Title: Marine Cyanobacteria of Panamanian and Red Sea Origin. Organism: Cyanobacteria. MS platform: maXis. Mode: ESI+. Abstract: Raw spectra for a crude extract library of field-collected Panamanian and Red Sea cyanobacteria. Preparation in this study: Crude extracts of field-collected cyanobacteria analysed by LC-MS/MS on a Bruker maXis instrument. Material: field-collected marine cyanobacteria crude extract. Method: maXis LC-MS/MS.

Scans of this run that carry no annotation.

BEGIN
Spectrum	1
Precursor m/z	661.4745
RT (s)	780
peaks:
661.4656 = 100
658.4995 = 4
602.4481 = 3
601.4422 = 7
550.3423 = 6
549.3394 = 18
489.3176 = 8
437.2138 = 6
377.1937 = 5
226.0793 = 3
225.0762 = 20
207.0656 = 7
179.0700 = 5
161.0598 = 4
END

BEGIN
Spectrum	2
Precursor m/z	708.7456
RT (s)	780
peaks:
708.7354 = 100
706.7196 = 47
706.5236 = 20
705.5931 = 6
705.5742 = 5
704.7002 = 8
695.2969 = 4
607.2526 = 7
577.4089 = 4
565.1957 = 5
438.2807 = 4
352.1339 = 4
306.1357 = 4
262.1395 = 4
END

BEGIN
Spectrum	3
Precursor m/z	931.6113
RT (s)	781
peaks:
929.6395 = 95
928.6784 = 43
928.6104 = 67
870.6252 = 20
869.6091 = 27
756.4582 = 14
653.2918 = 22
607.2556 = 21
567.2915 = 30
566.2823 = 59
565.2780 = 100
372.1802 = 17
324.1206 = 15
323.1127 = 22
END

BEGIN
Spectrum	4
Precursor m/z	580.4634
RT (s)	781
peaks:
578.6648 = 68
578.4507 = 82
578.3225 = 91
577.5494 = 41
577.4362 = 94
577.3069 = 63
535.2720 = 51
469.3664 = 53
355.2127 = 41
243.0832 = 46
225.0768 = 100
207.0655 = 46
179.0667 = 53
161.0592 = 40
END

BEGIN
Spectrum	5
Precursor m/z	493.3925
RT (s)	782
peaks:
493.3862 = 100
473.4524 = 4
451.2532 = 3
382.2601 = 6
381.2576 = 8
126.0525 = 2
END

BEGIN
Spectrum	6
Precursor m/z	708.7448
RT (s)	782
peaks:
708.7393 = 100
706.7236 = 48
706.6169 = 4
706.5197 = 12
705.9822 = 4
705.7057 = 7
705.4750 = 10
704.7018 = 4
607.2509 = 6
422.2363 = 4
367.2861 = 4
355.2145 = 5
225.0725 = 5
146.1165 = 5
END

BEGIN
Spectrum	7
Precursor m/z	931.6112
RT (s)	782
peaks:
931.6007 = 88
929.6395 = 100
928.6780 = 42
928.6152 = 74
871.6270 = 27
870.6244 = 21
869.6183 = 32
844.5832 = 27
653.3002 = 32
566.2855 = 83
565.2847 = 79
451.2392 = 18
390.1895 = 21
323.1091 = 30
END

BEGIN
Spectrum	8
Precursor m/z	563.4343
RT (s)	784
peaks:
563.4276 = 64
561.4708 = 13
549.5416 = 15
548.5421 = 100
530.5224 = 13
339.1797 = 10
310.3116 = 15
285.1688 = 14
283.2836 = 11
282.2805 = 32
265.2704 = 11
264.2685 = 27
208.2063 = 51
196.2060 = 10
END

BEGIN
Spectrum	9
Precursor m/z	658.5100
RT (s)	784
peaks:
658.5027 = 100
656.6147 = 11
601.4442 = 29
549.3406 = 21
547.3791 = 12
546.3759 = 28
489.3184 = 25
434.2495 = 10
377.1940 = 16
226.0799 = 10
225.0763 = 96
207.0654 = 33
179.0688 = 18
161.0590 = 10
END

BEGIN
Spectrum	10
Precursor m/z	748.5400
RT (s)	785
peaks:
746.7439 = 61
745.7400 = 86
745.5404 = 27
744.7348 = 71
744.5392 = 24
710.3827 = 32
709.3771 = 28
688.5117 = 28
562.4115 = 37
450.2822 = 35
320.1476 = 100
251.0884 = 34
233.0795 = 32
228.0851 = 29
END

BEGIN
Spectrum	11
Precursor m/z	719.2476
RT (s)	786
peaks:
719.2398 = 100
716.5175 = 11
703.2263 = 10
701.2261 = 14
665.2531 = 19
633.2199 = 10
623.2137 = 9
605.2280 = 12
591.1807 = 10
581.1838 = 9
563.1796 = 12
547.1865 = 15
536.1921 = 11
491.1650 = 12
END

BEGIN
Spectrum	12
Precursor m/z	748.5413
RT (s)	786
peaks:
746.7513 = 83
745.7375 = 65
744.7341 = 100
711.3821 = 38
710.3875 = 35
709.3813 = 82
689.5101 = 38
688.5088 = 68
562.4059 = 48
450.2794 = 38
321.1543 = 32
320.1465 = 74
274.1433 = 40
251.0914 = 59
END

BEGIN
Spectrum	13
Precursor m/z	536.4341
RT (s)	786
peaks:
536.4282 = 100
533.5872 = 6
533.4707 = 10
533.4363 = 10
520.5172 = 7
499.3833 = 5
495.2691 = 7
494.3471 = 5
453.7953 = 6
264.2719 = 14
220.1775 = 7
149.0501 = 7
147.1164 = 12
138.0577 = 7
END

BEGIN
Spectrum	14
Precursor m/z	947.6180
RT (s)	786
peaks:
947.6049 = 100
945.6355 = 24
944.6332 = 24
943.7098 = 9
887.5775 = 12
661.4633 = 10
477.3148 = 8
416.1805 = 9
377.1238 = 23
331.1167 = 16
217.1038 = 12
213.1395 = 10
146.1183 = 18
122.0913 = 12
END

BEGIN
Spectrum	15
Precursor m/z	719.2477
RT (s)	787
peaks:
719.2385 = 100
703.2238 = 19
702.2275 = 16
701.2275 = 26
666.2535 = 20
665.2531 = 40
641.2153 = 15
634.2286 = 15
633.2255 = 29
607.2310 = 14
605.2306 = 30
591.1765 = 15
581.1896 = 14
547.1888 = 30
END

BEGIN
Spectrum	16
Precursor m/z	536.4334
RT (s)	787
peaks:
536.4279 = 100
534.4999 = 5
533.4272 = 6
533.2576 = 5
495.3563 = 10
489.8075 = 7
469.8155 = 5
463.2589 = 4
461.3765 = 4
301.0682 = 6
282.2810 = 6
281.0584 = 5
229.1079 = 5
168.0410 = 6
END

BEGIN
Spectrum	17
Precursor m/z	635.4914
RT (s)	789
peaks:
635.4851 = 100
633.5486 = 11
633.4550 = 12
633.4366 = 16
632.6083 = 23
632.4783 = 16
631.5747 = 6
593.4456 = 7
537.3586 = 8
355.2119 = 6
353.2329 = 8
225.0716 = 7
182.0982 = 7
179.0739 = 9
END

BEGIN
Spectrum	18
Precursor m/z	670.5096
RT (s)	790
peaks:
670.5026 = 100
668.6145 = 10
667.5983 = 3
559.3758 = 10
558.3761 = 37
448.2484 = 4
447.2569 = 6
446.2520 = 22
429.2423 = 4
428.2410 = 3
334.1223 = 6
193.1167 = 5
177.0886 = 8
139.0846 = 5
END

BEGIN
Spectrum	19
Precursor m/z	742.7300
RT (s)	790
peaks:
742.7219 = 100
740.7040 = 69
740.6490 = 16
740.5556 = 9
739.7749 = 13
739.6980 = 13
739.6287 = 9
739.5545 = 9
738.7665 = 19
738.6853 = 6
488.3918 = 9
425.2250 = 7
236.1439 = 10
146.1198 = 8
END

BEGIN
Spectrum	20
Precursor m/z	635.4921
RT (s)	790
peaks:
635.4851 = 100
633.6080 = 9
633.4961 = 11
633.4191 = 17
632.4959 = 20
631.4886 = 4
467.3328 = 3
354.2310 = 4
353.2309 = 8
297.1818 = 5
295.1868 = 4
269.1979 = 4
163.1151 = 4
122.0973 = 3
END

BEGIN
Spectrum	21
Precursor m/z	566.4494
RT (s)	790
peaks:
549.5419 = 51
548.5376 = 49
475.3887 = 45
474.3844 = 100
311.3178 = 34
310.3079 = 42
282.2826 = 33
209.1312 = 37
208.2071 = 52
176.1508 = 32
149.1007 = 32
145.0974 = 33
121.1028 = 33
117.0713 = 40
END

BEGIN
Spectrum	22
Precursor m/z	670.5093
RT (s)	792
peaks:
670.5023 = 100
668.6465 = 9
668.6058 = 7
667.6017 = 9
558.3751 = 42
447.2656 = 5
446.2540 = 8
428.2462 = 5
335.1266 = 8
316.1175 = 5
278.1306 = 5
175.0636 = 5
134.1029 = 7
121.0623 = 7
END

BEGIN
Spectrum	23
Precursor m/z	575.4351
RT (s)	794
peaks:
575.4288 = 100
573.5075 = 1
573.4240 = 2
550.4675 = 1
475.4011 = 1
474.3654 = 1
465.3068 = 1
464.3054 = 6
463.3025 = 14
352.1800 = 3
351.1777 = 6
333.1680 = 1
209.1497 = 1
122.0983 = 1
END

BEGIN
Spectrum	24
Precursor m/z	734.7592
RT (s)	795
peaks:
734.7521 = 100
732.7391 = 34
731.7286 = 5
731.5657 = 10
731.4882 = 5
730.7175 = 7
730.5682 = 4
727.3466 = 5
666.7136 = 4
605.4440 = 5
500.3899 = 4
279.1510 = 4
274.1422 = 4
171.0240 = 5
END

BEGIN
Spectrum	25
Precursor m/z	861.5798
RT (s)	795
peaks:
861.5691 = 100
859.6151 = 25
858.6097 = 10
802.5497 = 10
801.5473 = 21
575.3992 = 10
351.1059 = 15
311.1090 = 35
309.0971 = 11
293.1719 = 18
293.1010 = 22
275.0882 = 18
265.1068 = 13
247.0999 = 17
END

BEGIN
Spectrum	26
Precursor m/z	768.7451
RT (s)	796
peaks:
768.7394 = 100
766.7188 = 30
766.5723 = 8
766.4910 = 8
765.7130 = 12
765.5522 = 6
765.4402 = 4
764.7906 = 7
764.7281 = 4
764.6985 = 5
515.2449 = 5
477.3149 = 6
194.9910 = 5
122.0969 = 4
END

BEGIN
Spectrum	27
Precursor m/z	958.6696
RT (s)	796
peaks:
958.6564 = 100
956.6436 = 35
901.5903 = 11
896.6316 = 9
841.5875 = 10
789.4663 = 10
424.2161 = 10
406.1869 = 11
368.1377 = 11
367.1348 = 11
349.1284 = 39
321.1350 = 16
314.1714 = 16
285.1107 = 10
END

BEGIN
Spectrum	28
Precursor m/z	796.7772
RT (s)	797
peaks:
794.7510 = 100
794.6268 = 15
794.5436 = 16
793.7446 = 10
793.5931 = 16
793.5246 = 8
793.4716 = 10
519.4944 = 11
303.1352 = 16
146.1173 = 26
136.1102 = 8
130.1612 = 20
END

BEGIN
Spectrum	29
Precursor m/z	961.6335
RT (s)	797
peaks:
961.6213 = 100
959.6641 = 55
958.6611 = 79
903.6111 = 11
902.6047 = 16
901.5922 = 13
898.6392 = 14
423.2047 = 13
406.1900 = 15
367.1405 = 18
350.1311 = 23
349.1271 = 62
331.1190 = 22
285.1111 = 10
END

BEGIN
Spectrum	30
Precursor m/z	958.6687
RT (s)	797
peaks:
956.6427 = 100
902.5957 = 36
901.5956 = 48
899.6409 = 33
898.6440 = 26
896.6216 = 26
839.6069 = 30
406.1881 = 50
405.1951 = 28
367.1387 = 40
350.1285 = 45
349.1298 = 72
331.1258 = 45
275.1253 = 27
END

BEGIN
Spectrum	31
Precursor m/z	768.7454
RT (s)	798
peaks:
768.7353 = 100
766.7205 = 44
765.7878 = 4
765.7137 = 10
765.6177 = 9
765.5008 = 7
764.7096 = 8
764.6430 = 7
597.3069 = 4
477.3044 = 4
469.3761 = 4
367.6553 = 4
335.2129 = 4
327.1602 = 4
END

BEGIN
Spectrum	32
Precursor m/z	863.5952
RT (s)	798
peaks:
863.5839 = 100
861.5754 = 63
804.5684 = 11
803.5706 = 11
801.5421 = 15
367.1758 = 11
351.1052 = 14
312.1181 = 9
311.1114 = 16
305.1065 = 11
293.0988 = 11
291.0891 = 16
287.0889 = 11
227.0746 = 9
END

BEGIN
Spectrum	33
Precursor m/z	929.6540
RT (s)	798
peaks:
929.6465 = 100
927.7534 = 11
927.6197 = 12
926.6067 = 11
871.6021 = 11
869.6266 = 37
868.6713 = 13
848.6480 = 14
756.5319 = 11
623.3942 = 13
349.1750 = 13
332.1562 = 16
323.1089 = 26
277.1086 = 11
END

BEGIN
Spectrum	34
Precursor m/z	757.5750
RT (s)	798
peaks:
757.5675 = 100
755.7292 = 19
754.7214 = 12
753.6947 = 7
646.4533 = 9
645.4445 = 7
561.3854 = 6
516.3825 = 10
515.3804 = 10
432.2422 = 9
431.2527 = 10
320.1525 = 9
319.1270 = 7
302.1418 = 9
END

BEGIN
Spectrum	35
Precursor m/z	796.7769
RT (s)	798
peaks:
794.7566 = 100
794.5492 = 9
794.4491 = 8
793.7549 = 7
793.5683 = 10
793.5306 = 6
625.3205 = 6
536.2606 = 5
175.1214 = 8
146.1149 = 7
END

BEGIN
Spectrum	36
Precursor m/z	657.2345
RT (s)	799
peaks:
657.2284 = 100
655.2291 = 73
616.1846 = 28
615.1801 = 72
614.1823 = 26
613.1810 = 70
587.1843 = 10
585.1859 = 11
577.3129 = 13
576.3118 = 36
535.2653 = 9
534.2608 = 24
462.2404 = 9
461.2336 = 30
END

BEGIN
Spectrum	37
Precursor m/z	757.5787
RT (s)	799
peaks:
757.5699 = 100
755.7258 = 8
755.5388 = 5
754.7247 = 16
754.6739 = 6
753.6450 = 5
646.4487 = 5
645.4427 = 28
543.3974 = 7
516.3793 = 6
515.3836 = 22
433.2416 = 6
432.2394 = 8
431.2553 = 11
END

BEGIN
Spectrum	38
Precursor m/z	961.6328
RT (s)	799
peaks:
961.6216 = 100
959.6639 = 37
958.6603 = 74
957.6479 = 11
902.6049 = 13
901.6124 = 11
898.6377 = 8
388.1771 = 10
367.1425 = 11
350.1327 = 12
349.1281 = 36
331.1211 = 12
321.1296 = 9
303.1235 = 9
END

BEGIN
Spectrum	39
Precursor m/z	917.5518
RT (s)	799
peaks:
917.5466 = 100
867.4856 = 7
610.2736 = 9
609.2712 = 16
608.2584 = 14
607.2507 = 8
593.2623 = 7
592.2659 = 15
591.2623 = 40
559.2469 = 8
548.2478 = 8
518.2328 = 8
448.2646 = 8
420.2431 = 7
END

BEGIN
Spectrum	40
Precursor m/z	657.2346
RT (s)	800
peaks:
657.2281 = 98
655.2307 = 100
616.1833 = 35
615.1812 = 58
614.1826 = 30
613.1822 = 50
612.1718 = 8
587.1812 = 9
577.3109 = 23
576.3103 = 32
534.2637 = 20
525.1266 = 10
462.2372 = 11
461.2337 = 21
END

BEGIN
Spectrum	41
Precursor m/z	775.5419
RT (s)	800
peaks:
775.5350 = 100
773.7639 = 10
773.5809 = 5
772.7597 = 10
771.7569 = 11
720.4619 = 4
665.4178 = 4
664.4105 = 6
663.4061 = 17
552.2831 = 4
551.2846 = 7
514.4168 = 4
236.1519 = 4
146.1176 = 5
END

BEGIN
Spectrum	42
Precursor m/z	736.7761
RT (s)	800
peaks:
736.7698 = 100
734.7527 = 82
734.5643 = 4
733.7423 = 12
733.6066 = 7
732.7403 = 5
522.3986 = 6
521.3929 = 13
391.2588 = 15
363.2633 = 5
280.1311 = 4
279.1390 = 5
251.1399 = 5
233.1265 = 5
END

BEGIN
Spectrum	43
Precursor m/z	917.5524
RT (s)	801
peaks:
917.5449 = 100
915.6948 = 15
915.6158 = 20
914.5730 = 16
611.2761 = 11
610.2791 = 13
609.2706 = 43
608.2613 = 22
607.2438 = 12
592.2610 = 16
591.2601 = 75
559.2302 = 12
531.2453 = 24
520.2393 = 14
END

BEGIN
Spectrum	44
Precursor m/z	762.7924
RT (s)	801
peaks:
762.7835 = 100
760.7711 = 41
760.5733 = 8
760.4979 = 4
759.7515 = 12
759.5703 = 12
758.7428 = 7
758.5786 = 14
757.4815 = 4
500.3887 = 4
371.0981 = 5
301.0654 = 4
299.0650 = 4
281.0467 = 5
END

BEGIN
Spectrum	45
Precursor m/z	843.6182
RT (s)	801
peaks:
843.6088 = 100
841.6359 = 17
840.6302 = 14
784.5906 = 17
783.5865 = 19
761.6043 = 12
733.4885 = 17
601.4200 = 9
594.2777 = 12
593.2750 = 37
592.2650 = 12
569.2785 = 8
565.2443 = 11
534.2564 = 12
END

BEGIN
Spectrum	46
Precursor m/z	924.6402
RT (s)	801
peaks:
924.6305 = 100
922.7818 = 9
922.6686 = 11
893.6014 = 15
892.6155 = 14
870.6216 = 9
575.4426 = 10
559.2894 = 12
535.2724 = 10
323.1085 = 10
289.1393 = 13
263.0954 = 11
260.1007 = 9
146.1178 = 18
END

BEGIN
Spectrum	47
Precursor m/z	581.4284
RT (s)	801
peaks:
581.4230 = 100
579.6749 = 6
578.6525 = 4
578.4930 = 5
578.4330 = 5
341.2175 = 12
314.1836 = 4
313.1813 = 9
205.1516 = 5
180.1009 = 8
161.1350 = 5
160.1117 = 5
146.1179 = 4
132.0676 = 5
END

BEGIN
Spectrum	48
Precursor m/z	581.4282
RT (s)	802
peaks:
579.5396 = 23
579.4399 = 41
579.2899 = 31
578.4368 = 100
539.4247 = 22
460.8867 = 34
341.2101 = 49
315.1798 = 27
313.1810 = 63
295.1751 = 47
294.1682 = 48
180.0978 = 55
174.1196 = 35
146.1119 = 22
END

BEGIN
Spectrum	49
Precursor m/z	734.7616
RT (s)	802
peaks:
734.7512 = 100
732.7369 = 42
732.5656 = 5
732.5056 = 4
731.7212 = 6
731.5923 = 5
730.5562 = 8
651.5351 = 4
609.2756 = 4
521.3842 = 4
280.1326 = 4
251.1293 = 4
195.0851 = 4
122.0945 = 5
END

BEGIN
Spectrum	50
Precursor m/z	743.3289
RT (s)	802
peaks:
743.3206 = 100
741.7122 = 25
741.6393 = 15
740.7051 = 45
683.2615 = 23
643.2447 = 16
642.2504 = 18
641.2540 = 32
601.2043 = 9
600.2068 = 10
597.2580 = 13
539.1982 = 14
538.2062 = 16
537.2018 = 30
END

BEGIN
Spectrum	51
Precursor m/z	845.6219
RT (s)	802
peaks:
845.6099 = 100
843.8470 = 9
843.7890 = 9
843.6025 = 42
843.5071 = 18
842.6472 = 24
785.5875 = 12
734.4963 = 7
594.2763 = 9
593.2773 = 23
592.2623 = 9
570.2650 = 7
561.3338 = 8
503.2335 = 11
END

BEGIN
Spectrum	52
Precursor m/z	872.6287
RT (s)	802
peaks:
872.6177 = 100
870.8022 = 9
870.6023 = 30
815.5662 = 9
756.5336 = 11
597.2754 = 15
594.2802 = 9
593.2750 = 33
592.2698 = 11
553.2827 = 10
533.2547 = 13
503.2425 = 12
323.1106 = 27
305.1018 = 15
END

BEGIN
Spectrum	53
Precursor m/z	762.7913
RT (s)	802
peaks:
762.7815 = 100
760.7652 = 48
760.6600 = 8
760.5654 = 5
759.7568 = 15
759.6702 = 5
759.5699 = 5
758.7496 = 10
758.5295 = 5
536.4237 = 5
313.1432 = 5
241.0504 = 5
176.1013 = 6
156.1794 = 5
END

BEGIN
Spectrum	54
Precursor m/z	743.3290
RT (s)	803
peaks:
743.3188 = 100
741.7087 = 45
740.7038 = 52
683.2612 = 39
643.2474 = 22
642.2522 = 28
641.2485 = 58
633.4336 = 20
623.2377 = 15
599.2018 = 28
598.2690 = 19
597.2601 = 26
538.2075 = 14
537.2003 = 31
END

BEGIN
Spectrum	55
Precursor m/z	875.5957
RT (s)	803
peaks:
875.5831 = 100
873.6229 = 33
872.6191 = 51
871.5741 = 10
815.5613 = 14
594.2806 = 7
593.2733 = 9
592.2693 = 7
553.2766 = 8
324.1152 = 7
323.1086 = 22
305.1013 = 15
259.0924 = 8
249.1099 = 7
END

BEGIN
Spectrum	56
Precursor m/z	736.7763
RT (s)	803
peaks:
734.7489 = 100
734.5510 = 10
733.7330 = 20
733.5402 = 5
732.7383 = 14
694.5316 = 4
664.6769 = 3
535.2694 = 5
522.3870 = 4
446.2525 = 5
256.1307 = 4
239.0537 = 3
236.1541 = 3
166.0995 = 5
END

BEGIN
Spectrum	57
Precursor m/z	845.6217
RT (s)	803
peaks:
845.6110 = 100
843.6024 = 42
843.5308 = 12
842.6478 = 14
786.5893 = 10
785.5875 = 12
783.5961 = 8
733.4789 = 14
565.2491 = 7
504.2483 = 7
503.2397 = 7
279.0852 = 8
251.0924 = 11
207.0976 = 9
END

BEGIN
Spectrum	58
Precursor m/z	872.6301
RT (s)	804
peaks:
870.6055 = 100
816.5616 = 39
815.5627 = 59
812.5981 = 29
763.4550 = 39
597.2629 = 38
594.2764 = 30
593.2742 = 46
592.2631 = 34
533.2537 = 30
323.1095 = 91
305.1030 = 59
277.1066 = 34
259.0954 = 33
END

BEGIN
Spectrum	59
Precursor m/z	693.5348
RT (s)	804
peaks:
693.5245 = 100
691.6932 = 7
691.5487 = 8
691.4952 = 7
691.4519 = 17
690.5229 = 6
690.4000 = 9
689.4753 = 5
653.3100 = 4
460.3972 = 4
412.2769 = 6
411.2712 = 19
353.2251 = 4
177.0912 = 5
END

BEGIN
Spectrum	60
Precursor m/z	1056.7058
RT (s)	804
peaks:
998.6953 = 45
997.6814 = 42
996.6710 = 81
884.5175 = 34
518.3237 = 49
445.1989 = 33
444.2007 = 53
426.1811 = 61
416.1906 = 100
398.2026 = 50
END

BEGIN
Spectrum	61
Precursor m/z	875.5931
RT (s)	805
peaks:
875.5858 = 100
873.6286 = 39
872.6213 = 46
816.5627 = 16
815.5682 = 19
812.5959 = 10
703.4377 = 12
597.2688 = 9
553.2790 = 13
324.1185 = 18
323.1132 = 42
305.1035 = 24
287.0882 = 10
259.0965 = 13
END

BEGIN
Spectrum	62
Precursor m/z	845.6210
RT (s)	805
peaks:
845.6115 = 100
843.6091 = 25
842.6447 = 11
786.5897 = 8
785.5891 = 10
784.5888 = 5
734.4988 = 8
733.4835 = 12
566.2607 = 4
305.1766 = 4
297.0970 = 6
280.0912 = 4
279.0861 = 9
251.0927 = 4
END

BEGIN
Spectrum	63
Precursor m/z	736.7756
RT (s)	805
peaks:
736.7687 = 100
734.7531 = 91
734.6273 = 4
734.6017 = 5
734.5391 = 5
733.7397 = 15
733.6823 = 4
733.5682 = 6
733.5500 = 5
732.7355 = 10
521.4052 = 5
488.4057 = 4
474.3770 = 4
286.1369 = 4
END

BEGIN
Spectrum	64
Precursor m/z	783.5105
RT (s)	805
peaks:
783.5005 = 100
781.7332 = 3
781.6726 = 3
781.6030 = 2
780.7330 = 5
779.7753 = 2
779.6886 = 2
779.5549 = 3
779.5181 = 2
601.3768 = 2
403.2437 = 3
357.2321 = 2
239.0943 = 2
184.0939 = 3
END

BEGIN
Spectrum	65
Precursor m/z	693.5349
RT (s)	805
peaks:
693.5269 = 100
691.6020 = 5
691.5873 = 7
691.5634 = 4
691.4726 = 10
691.3957 = 4
690.6780 = 4
690.5084 = 7
690.3961 = 6
461.4005 = 5
411.2710 = 9
321.1983 = 5
249.1775 = 6
128.1084 = 6
END

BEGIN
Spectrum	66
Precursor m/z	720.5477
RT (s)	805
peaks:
720.5416 = 100
718.7205 = 13
609.4130 = 8
608.4165 = 38
548.3967 = 9
502.3866 = 14
496.2893 = 22
452.3003 = 15
436.2726 = 15
324.1426 = 16
280.1468 = 9
278.1394 = 21
260.1260 = 10
232.1313 = 8
END

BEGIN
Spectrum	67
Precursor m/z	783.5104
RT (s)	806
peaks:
783.5023 = 100
781.7476 = 2
780.7489 = 1
780.6693 = 1
780.5845 = 2
780.5154 = 2
779.5187 = 1
601.3721 = 2
585.3769 = 1
487.2860 = 1
403.2459 = 3
267.0780 = 1
123.1168 = 2
122.0941 = 1
END

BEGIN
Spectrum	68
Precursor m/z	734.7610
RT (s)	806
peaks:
734.7524 = 100
732.7376 = 28
732.5440 = 10
731.7125 = 6
731.6420 = 3
731.5443 = 14
731.4736 = 3
522.3841 = 3
521.3885 = 3
490.0222 = 4
463.3810 = 4
409.2672 = 3
176.1443 = 4
145.1009 = 4
END

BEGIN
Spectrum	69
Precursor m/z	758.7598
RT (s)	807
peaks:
758.7535 = 90
756.7374 = 100
756.5439 = 24
755.7289 = 26
755.4409 = 14
754.7281 = 15
648.4346 = 12
535.9193 = 11
267.0831 = 31
245.1568 = 13
221.0761 = 12
207.1102 = 11
149.1356 = 11
122.0900 = 10
END

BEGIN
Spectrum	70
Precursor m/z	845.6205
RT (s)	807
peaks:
845.6150 = 100
843.6434 = 9
843.6293 = 12
842.6442 = 10
786.5891 = 9
785.5957 = 15
734.4937 = 7
733.4886 = 9
673.4647 = 11
297.0985 = 12
280.0902 = 10
279.0877 = 26
235.0979 = 12
207.1046 = 8
END

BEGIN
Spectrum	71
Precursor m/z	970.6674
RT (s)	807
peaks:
970.6645 = 100
967.7264 = 10
914.6422 = 11
913.6693 = 10
910.6420 = 15
798.5247 = 10
493.2469 = 9
420.1884 = 10
418.1848 = 24
402.1834 = 15
400.1719 = 10
333.1058 = 11
146.1176 = 34
122.0982 = 12
END

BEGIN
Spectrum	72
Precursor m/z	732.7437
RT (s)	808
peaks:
732.7328 = 100
730.7241 = 36
730.5910 = 24
730.5056 = 18
729.7142 = 20
729.5147 = 11
729.3831 = 12
728.7084 = 21
718.9097 = 11
664.6797 = 13
443.3773 = 23
334.2463 = 15
295.2112 = 15
111.0401 = 18
END

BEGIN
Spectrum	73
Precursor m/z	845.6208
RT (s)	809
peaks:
845.6163 = 100
843.6398 = 10
842.6568 = 8
786.5910 = 9
785.5941 = 9
734.4980 = 10
733.4916 = 8
674.4767 = 5
673.4682 = 7
297.0971 = 12
280.0943 = 6
279.0903 = 23
235.0974 = 6
233.0864 = 6
END

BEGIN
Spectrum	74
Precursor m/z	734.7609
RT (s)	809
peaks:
734.7579 = 100
732.7420 = 36
732.6594 = 5
731.7332 = 16
731.5551 = 14
730.7282 = 10
695.6097 = 5
474.3742 = 5
236.1342 = 6
END

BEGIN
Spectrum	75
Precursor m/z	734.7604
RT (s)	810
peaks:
734.7560 = 100
732.7403 = 30
732.6542 = 4
731.5921 = 6
731.4985 = 4
731.3911 = 5
730.7266 = 4
718.4952 = 3
664.6724 = 5
479.3357 = 5
376.2750 = 5
317.3400 = 5
271.1240 = 5
END

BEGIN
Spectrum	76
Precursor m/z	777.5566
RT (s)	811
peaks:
777.5528 = 100
775.7984 = 47
775.6879 = 19
775.5370 = 91
774.7712 = 22
774.7209 = 22
774.6104 = 18
663.4185 = 20
551.2848 = 20
500.3952 = 21
296.1925 = 20
267.0846 = 36
265.0704 = 19
249.0763 = 55
END

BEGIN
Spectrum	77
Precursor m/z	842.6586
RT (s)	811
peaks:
842.6500 = 100
840.6346 = 35
787.6073 = 21
786.5970 = 25
785.5944 = 52
733.4886 = 50
673.4663 = 28
561.3413 = 26
503.2420 = 29
297.0966 = 61
279.0872 = 86
235.0986 = 42
233.0822 = 23
207.1028 = 64
END

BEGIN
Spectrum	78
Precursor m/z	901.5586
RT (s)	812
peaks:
901.5464 = 100
870.5234 = 18
869.5176 = 45
594.2766 = 37
593.2773 = 82
592.2656 = 42
591.2620 = 14
548.2808 = 18
534.2612 = 16
533.2559 = 66
521.2557 = 16
520.2445 = 36
519.2418 = 20
492.2500 = 13
END

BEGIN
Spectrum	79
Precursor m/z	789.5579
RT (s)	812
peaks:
789.5485 = 100
787.7835 = 12
787.5887 = 11
786.7744 = 6
786.5810 = 15
786.5244 = 6
785.7770 = 3
785.5129 = 11
677.4307 = 5
348.1823 = 4
323.1105 = 5
287.0964 = 3
279.0862 = 5
265.1376 = 3
END

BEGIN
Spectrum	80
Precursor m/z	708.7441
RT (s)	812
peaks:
708.7353 = 100
707.1689 = 4
706.7194 = 59
706.5135 = 4
706.4700 = 5
705.7064 = 14
705.5557 = 6
705.4982 = 6
705.4833 = 4
705.4634 = 6
704.6981 = 8
693.5261 = 4
684.6651 = 5
667.4965 = 4
END

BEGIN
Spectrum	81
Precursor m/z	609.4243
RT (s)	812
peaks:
609.4166 = 100
607.4264 = 3
607.3637 = 3
606.4963 = 4
606.4096 = 6
443.2195 = 4
339.1337 = 6
146.1196 = 4
END

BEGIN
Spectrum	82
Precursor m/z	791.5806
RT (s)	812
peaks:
789.8035 = 7
789.7093 = 8
789.5479 = 100
788.8016 = 9
788.5894 = 5
730.5248 = 6
729.5245 = 7
678.4470 = 14
677.4252 = 11
566.3159 = 5
565.2998 = 4
279.0895 = 18
235.0962 = 13
146.1198 = 5
END

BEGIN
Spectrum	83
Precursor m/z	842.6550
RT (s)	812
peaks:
842.6540 = 82
840.6255 = 31
839.7556 = 14
786.5912 = 19
785.5918 = 29
733.4812 = 21
673.4661 = 32
565.2447 = 18
298.0996 = 18
297.0976 = 55
280.0884 = 19
279.0857 = 100
233.0790 = 16
217.0852 = 17
END

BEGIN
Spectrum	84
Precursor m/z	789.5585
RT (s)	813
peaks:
789.5485 = 100
787.5876 = 15
786.5854 = 15
730.5266 = 4
729.5220 = 13
678.4269 = 8
677.4235 = 19
675.4589 = 5
674.4614 = 6
617.3995 = 8
565.2991 = 5
297.0967 = 7
279.0889 = 7
235.0944 = 5
END

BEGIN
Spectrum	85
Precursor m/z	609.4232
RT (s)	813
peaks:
609.4152 = 100
607.5256 = 5
607.4757 = 5
607.1840 = 3
606.4722 = 4
570.3919 = 3
441.2326 = 4
441.0768 = 4
369.2139 = 4
355.2350 = 3
341.3518 = 3
339.1391 = 5
183.1408 = 3
179.9040 = 4
END

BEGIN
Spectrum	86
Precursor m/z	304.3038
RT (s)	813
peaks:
213.2396 = 41
212.2377 = 100
124.0939 = 38
91.0540 = 88
80.9614 = 27
END

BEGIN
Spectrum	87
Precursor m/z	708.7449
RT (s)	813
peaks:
708.7385 = 100
706.7202 = 52
706.5882 = 7
706.5180 = 5
705.6978 = 10
705.5710 = 8
705.4833 = 10
640.6718 = 3
638.6553 = 4
633.2496 = 5
558.8613 = 5
297.0924 = 5
273.0782 = 5
188.0720 = 5
END

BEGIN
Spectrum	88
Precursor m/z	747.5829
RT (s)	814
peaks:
747.5728 = 100
745.7440 = 32
745.5433 = 10
745.5208 = 14
744.7380 = 69
743.7256 = 30
711.3853 = 10
710.3809 = 9
709.3814 = 14
636.4561 = 9
635.4452 = 16
505.3142 = 8
404.2505 = 10
397.1999 = 8
END

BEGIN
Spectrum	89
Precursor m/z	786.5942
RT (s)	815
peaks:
786.5853 = 100
784.7715 = 22
784.5665 = 18
730.5304 = 17
729.5274 = 53
677.4258 = 41
618.4033 = 16
617.4036 = 48
353.1627 = 20
297.0971 = 35
279.0872 = 67
261.0739 = 16
235.0962 = 24
207.1000 = 35
END

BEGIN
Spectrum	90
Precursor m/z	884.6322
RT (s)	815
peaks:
884.6241 = 100
881.8021 = 7
881.7585 = 7
880.7137 = 11
825.6143 = 8
824.5992 = 6
712.4829 = 9
591.2675 = 7
395.2091 = 7
392.1664 = 7
375.1625 = 7
374.1637 = 10
193.1176 = 6
118.1216 = 9
END

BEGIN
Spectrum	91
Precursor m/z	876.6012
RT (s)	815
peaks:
876.5944 = 100
874.6344 = 31
873.6114 = 39
872.5940 = 64
816.5880 = 22
595.2795 = 32
594.2795 = 70
593.2732 = 33
324.1157 = 26
323.1140 = 92
306.1078 = 22
305.1021 = 62
287.0953 = 36
259.0943 = 22
END
